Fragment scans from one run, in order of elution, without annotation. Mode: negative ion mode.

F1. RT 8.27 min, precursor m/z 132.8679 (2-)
-----
75.008   2
132.868   100
-----

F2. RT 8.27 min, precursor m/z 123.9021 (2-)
-----
79.957   5
80.957   1
94.981   2
95.980   2
95.984   2
123.902   100
-----

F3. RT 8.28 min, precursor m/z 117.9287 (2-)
-----
59.013   18
60.017   11
100.926   12
117.929   100
-----

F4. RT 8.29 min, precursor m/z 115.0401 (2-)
-----
69.034   18
71.013   15
71.050   38
113.024   5
115.040   100
-----

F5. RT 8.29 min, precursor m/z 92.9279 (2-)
-----
92.928   100
-----

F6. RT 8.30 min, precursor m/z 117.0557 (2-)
-----
59.013   100
73.029   2
99.926   19
117.056   41
-----

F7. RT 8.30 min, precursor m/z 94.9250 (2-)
-----
79.957   35
94.925   100
-----

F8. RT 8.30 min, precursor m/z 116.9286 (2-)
-----
59.013   57
73.029   2
99.926   11
116.929   100
-----

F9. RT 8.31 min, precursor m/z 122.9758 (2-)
-----
64.970   2
79.957   59
94.981   52
122.976   100
-----

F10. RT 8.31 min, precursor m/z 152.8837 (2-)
-----
78.959   4
81.071   10
92.928   46
94.925   100
94.981   41
-----

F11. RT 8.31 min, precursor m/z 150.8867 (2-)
-----
80.965   3
92.928   100
107.050   3
-----

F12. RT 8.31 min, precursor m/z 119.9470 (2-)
-----
61.988   100
79.957   5
119.947   5
-----

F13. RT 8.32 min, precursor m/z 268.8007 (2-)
-----
92.928   100
94.925   65
150.887   5
152.884   7
-----

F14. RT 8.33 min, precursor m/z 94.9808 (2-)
-----
79.957   29
94.981   100
-----

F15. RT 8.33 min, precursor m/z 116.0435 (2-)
-----
58.695   1
59.013   2
60.585   1
63.395   1
69.034   2
70.038   11
71.013   7
71.050   4
72.017   8
72.045   13
72.053   30
91.633   2
98.025   15
99.926   31
103.013   1
114.028   2
116.043   100
124.229   1
-----

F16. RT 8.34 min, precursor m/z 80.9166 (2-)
-----
80.917   100
80.965   1
-----

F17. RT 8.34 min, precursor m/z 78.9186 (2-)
-----
63.962   1
78.919   100
-----

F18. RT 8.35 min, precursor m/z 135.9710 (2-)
-----
50.166   1
61.700   1
72.826   1
79.957   1
80.965   7
86.380   1
91.632   2
91.635   1
105.960   1
109.942   27
110.769   1
135.971   100
-----

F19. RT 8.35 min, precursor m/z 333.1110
-----
74.007   15
94.925   24
96.922   14
128.035   100
241.065   21
255.114   14
289.087   14
320.069   16
-----

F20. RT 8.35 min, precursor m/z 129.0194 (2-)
-----
83.050   3
85.029   100
85.066   9
111.045   10
129.020   14
-----

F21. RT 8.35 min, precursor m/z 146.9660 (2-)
-----
61.988   100
-----

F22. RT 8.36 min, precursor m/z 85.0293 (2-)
-----
53.074   3
56.428   3
57.222   3
57.333   2
58.602   3
59.790   3
61.780   3
71.182   3
85.029   100
94.172   3
95.029   3
96.844   3
-----

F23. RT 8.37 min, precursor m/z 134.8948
-----
99.926   1
134.895   100
-----

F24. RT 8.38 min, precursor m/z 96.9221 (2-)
-----
55.018   1
58.713   1
65.807   1
69.034   1
73.811   1
74.239   1
74.668   1
76.843   1
78.395   1
79.661   1
81.953   2
91.568   1
91.632   1
95.382   1
96.922   100
105.767   1
-----

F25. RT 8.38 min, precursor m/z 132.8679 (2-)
-----
75.008   1
132.868   100
-----

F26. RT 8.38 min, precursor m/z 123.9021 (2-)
-----
79.957   4
80.957   1
94.981   1
95.980   1
95.984   1
123.902   100
-----

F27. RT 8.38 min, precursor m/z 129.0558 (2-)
-----
84.943   2
85.029   100
85.066   7
111.045   10
129.056   64
-----

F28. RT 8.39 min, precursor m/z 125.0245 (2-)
-----
55.018   5
79.957   3
81.034   2
81.953   11
91.632   1
94.981   2
96.977   10
96.993   3
97.029   6
125.024   100
-----

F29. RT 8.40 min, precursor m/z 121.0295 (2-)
-----
61.988   2
62.985   1
71.326   1
117.479   1
121.030   100
-----

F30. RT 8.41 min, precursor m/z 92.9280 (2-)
-----
92.928   100
-----

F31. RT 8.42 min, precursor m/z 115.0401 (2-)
-----
69.034   18
71.013   15
71.050   35
97.931   2
113.024   3
115.040   100
-----

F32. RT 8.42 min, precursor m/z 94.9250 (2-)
-----
79.957   5
94.925   100
-----

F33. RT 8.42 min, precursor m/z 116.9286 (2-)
-----
59.013   26
71.050   1
73.029   2
99.926   12
116.929   100
-----

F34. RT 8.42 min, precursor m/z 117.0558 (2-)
-----
59.013   100
71.050   3
73.029   11
99.926   44
117.056   45
-----

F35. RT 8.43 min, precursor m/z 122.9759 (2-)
-----
59.013   1
64.970   3
79.957   60
94.981   55
122.976   100
-----

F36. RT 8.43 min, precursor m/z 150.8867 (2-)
-----
80.965   4
92.928   100
-----

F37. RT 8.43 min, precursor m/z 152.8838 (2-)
-----
81.071   2
91.634   2
92.928   44
94.925   100
94.981   5
-----

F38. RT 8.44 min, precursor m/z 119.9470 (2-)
-----
61.988   100
79.957   3
119.947   4
-----

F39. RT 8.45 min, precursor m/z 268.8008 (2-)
-----
92.928   100
94.925   68
150.887   6
152.884   7
-----

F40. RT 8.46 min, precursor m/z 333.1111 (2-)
-----
59.013   7
74.007   8
79.611   5
89.864   6
91.632   8
92.419   5
94.925   8
96.922   5
121.932   6
128.035   100
141.767   6
146.692   5
179.144   5
207.407   6
232.656   7
241.066   33
245.500   6
289.087   6
-----

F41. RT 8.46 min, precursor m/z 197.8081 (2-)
-----
160.842   36
162.839   100
197.808   74
-----

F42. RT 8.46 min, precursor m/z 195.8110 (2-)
-----
64.747   2
70.946   2
75.902   2
77.953   2
78.178   2
88.137   2
93.779   2
104.439   3
124.007   4
144.899   2
152.002   3
152.138   2
160.842   100
175.940   2
195.811   62
-----

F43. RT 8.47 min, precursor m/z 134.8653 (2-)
-----
99.926   2
134.866   100
-----

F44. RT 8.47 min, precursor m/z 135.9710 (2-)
-----
68.565   1
73.870   1
80.965   7
81.983   1
86.720   1
91.633   1
101.232   1
105.961   1
109.942   27
113.503   1
126.169   1
135.971   100
139.792   1
143.654   1
149.435   1
150.159   1
-----

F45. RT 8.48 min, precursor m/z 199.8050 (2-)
-----
97.041   4
160.686   2
162.839   96
164.836   82
199.805   100
-----

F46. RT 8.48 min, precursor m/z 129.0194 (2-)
-----
85.029   100
85.066   5
91.016   2
111.045   2
123.731   2
129.019   17
-----

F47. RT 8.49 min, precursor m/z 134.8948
-----
92.025   1
99.926   1
134.895   100
-----

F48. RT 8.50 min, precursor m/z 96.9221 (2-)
-----
71.224   1
73.088   1
78.959   1
96.922   100
-----

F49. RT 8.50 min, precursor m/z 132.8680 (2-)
-----
132.868   100
132.900   7
133.051   2
-----

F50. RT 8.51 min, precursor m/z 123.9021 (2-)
-----
79.957   4
80.956   1
94.981   1
95.980   1
95.984   1
123.902   100
-----

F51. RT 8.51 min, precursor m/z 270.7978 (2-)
-----
92.928   45
94.925   100
96.922   16
152.884   9
154.881   4
225.222   4
-----

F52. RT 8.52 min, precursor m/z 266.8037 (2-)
-----
92.928   100
96.960   4
135.031   4
150.887   9
-----

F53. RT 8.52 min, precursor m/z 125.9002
-----
56.980   1
57.975   1
82.029   1
125.900   100
-----

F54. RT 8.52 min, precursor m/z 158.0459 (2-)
-----
98.025   100
110.025   17
123.902   6
128.035   13
158.046   64
-----

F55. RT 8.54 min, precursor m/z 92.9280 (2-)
-----
92.928   100
-----

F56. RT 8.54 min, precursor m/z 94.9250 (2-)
-----
79.957   5
91.632   1
94.925   100
-----

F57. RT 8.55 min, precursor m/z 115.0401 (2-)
-----
69.034   17
71.013   17
71.050   37
97.030   1
97.931   3
113.025   4
115.040   100
-----

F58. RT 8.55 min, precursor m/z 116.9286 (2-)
-----
59.013   8
71.050   1
73.029   2
87.045   1
99.926   11
116.929   100
-----

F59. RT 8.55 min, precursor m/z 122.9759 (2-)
-----
64.970   2
79.957   59
94.981   50
122.976   100
-----

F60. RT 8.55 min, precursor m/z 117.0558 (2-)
-----
59.013   82
73.029   25
87.045   9
99.926   100
117.056   44
-----

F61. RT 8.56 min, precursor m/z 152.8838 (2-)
-----
92.928   49
94.925   100
94.981   6
-----

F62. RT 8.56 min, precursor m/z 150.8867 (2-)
-----
80.965   3
92.928   100
-----

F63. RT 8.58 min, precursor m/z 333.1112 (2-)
-----
71.013   5
74.007   21
91.634   7
94.925   7
99.819   4
126.044   5
128.035   100
152.894   4
155.110   4
157.140   5
178.628   4
180.697   5
192.049   7
206.148   4
213.738   5
241.065   44
251.840   5
335.294   4
-----

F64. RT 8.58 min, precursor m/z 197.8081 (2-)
-----
160.842   37
162.839   100
197.808   76
-----

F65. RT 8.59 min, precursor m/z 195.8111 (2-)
-----
70.946   3
72.116   2
72.943   5
79.957   4
80.965   2
91.632   3
124.008   3
152.002   2
160.842   100
165.144   3
195.811   64
-----

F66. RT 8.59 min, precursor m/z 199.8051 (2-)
-----
54.283   3
75.830   2
80.582   3
85.783   3
89.513   3
95.318   2
96.921   3
97.041   17
98.468   3
106.999   3
125.693   3
125.802   3
126.302   3
128.203   3
137.136   3
162.839   94
164.836   83
199.805   100
-----

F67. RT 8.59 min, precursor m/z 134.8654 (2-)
-----
91.633   1
99.926   2
134.865   100
-----

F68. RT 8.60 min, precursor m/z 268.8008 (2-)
-----
92.928   100
94.925   72
150.887   6
152.884   7
-----

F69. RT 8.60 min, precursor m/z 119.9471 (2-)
-----
61.988   100
79.957   4
119.947   5
-----

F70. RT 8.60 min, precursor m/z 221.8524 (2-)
-----
68.459   21
80.159   21
80.965   20
97.707   20
98.057   20
112.216   24
112.468   23
115.366   21
116.560   20
118.710   23
123.902   100
147.076   20
148.563   21
211.340   22
236.501   24
238.332   21
240.044   23
242.899   25
-----

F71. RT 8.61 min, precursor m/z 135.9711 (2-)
-----
51.215   1
71.961   1
76.158   1
79.957   1
80.965   5
99.715   1
104.211   1
105.960   2
108.046   1
109.942   19
110.140   1
111.874   1
135.971   100
139.711   1
143.020   1
-----

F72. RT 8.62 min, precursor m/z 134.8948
-----
99.926   1
134.895   100
-----

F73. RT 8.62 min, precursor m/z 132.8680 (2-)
-----
132.868   100
132.900   6
133.051   1
-----

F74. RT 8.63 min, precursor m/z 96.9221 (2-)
-----
74.976   1
81.953   1
96.922   100
-----

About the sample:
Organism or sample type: Mus musculus
Instrument: Thermo Exactive Plus Orbitrap
Study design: Mouse bone marrow-derived macrophages were stimulated with LPS, cystine starvation, or both to study a lytic cell death driven by innate immune signaling and metabolic disruption. Polar metabolites were profiled by untargeted HILIC LC-MS in positive and negative modes.
Preparation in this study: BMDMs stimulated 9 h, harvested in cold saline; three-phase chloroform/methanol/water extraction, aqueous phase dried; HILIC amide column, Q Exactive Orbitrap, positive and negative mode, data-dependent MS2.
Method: HILIC, negative mode
Material: bone marrow-derived macrophages
Time: 9 h
Treatment: cystine starvation
Genotype: wild type
Data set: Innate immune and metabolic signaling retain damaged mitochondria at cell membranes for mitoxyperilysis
